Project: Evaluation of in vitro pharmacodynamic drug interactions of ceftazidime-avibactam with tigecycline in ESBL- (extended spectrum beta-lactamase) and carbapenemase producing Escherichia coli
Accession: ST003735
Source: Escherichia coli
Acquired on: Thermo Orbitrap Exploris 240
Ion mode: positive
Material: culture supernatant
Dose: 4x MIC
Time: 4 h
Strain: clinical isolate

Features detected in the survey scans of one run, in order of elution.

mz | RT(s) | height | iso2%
690.3118 | 837 | 2.1e6 | -
360.1987 | 837 | 1.2e6 | -
479.2225 | 837 | 5.3e5 | -
166.0861 | 838 | 5.2e6 | -
218.1567 | 838 | 7.0e5 | -
150.0581 | 839 | 3.0e6 | -
129.1021 | 840 | 1.5e6 | -
70.0650 | 841 | 3.9e6 | -
201.1232 | 842 | 2.8e6 | -
84.0806 | 842 | 1.1e6 | -
218.1552 | 842 | 6.1e5 | -
166.0861 | 843 | 5.2e6 | -
294.1479 | 843 | 4.3e6 | 4
150.0582 | 843 | 3.1e6 | -
233.1436 | 843 | 1.2e6 | -
577.2821 | 844 | 6.6e5 | -
724.3724 | 845 | 5.0e5 | -
230.1497 | 846 | 1.1e6 | -
88.0391 | 846 | 9.4e5 | -
334.1606 | 846 | 7.0e5 | -
249.1578 | 846 | 6.7e5 | -
489.2412 | 847 | 5.7e5 | -
393.1985 | 847 | 5.1e5 | -
166.0861 | 848 | 5.1e6 | -
84.0806 | 848 | 5.5e5 | -
248.1520 | 848 | 4.9e5 | -
186.0161 | 849 | 4.3e6 | -
405.2091 | 849 | 1.0e6 | -
503.3183 | 849 | 8.9e5 | -
405.1979 | 849 | 6.4e5 | -
256.6449 | 849 | 5.8e5 | -
252.1629 | 849 | 5.7e5 | -
88.0392 | 850 | 1.8e6 | -
371.0249 | 850 | 4.9e5 | -
361.1828 | 852 | 4.4e6 | -
104.0705 | 852 | 2.0e6 | -
275.1712 | 852 | 1.1e6 | -
303.1773 | 852 | 9.8e5 | -
425.2141 | 853 | 3.5e6 | -
532.2722 | 854 | 7.4e5 | -
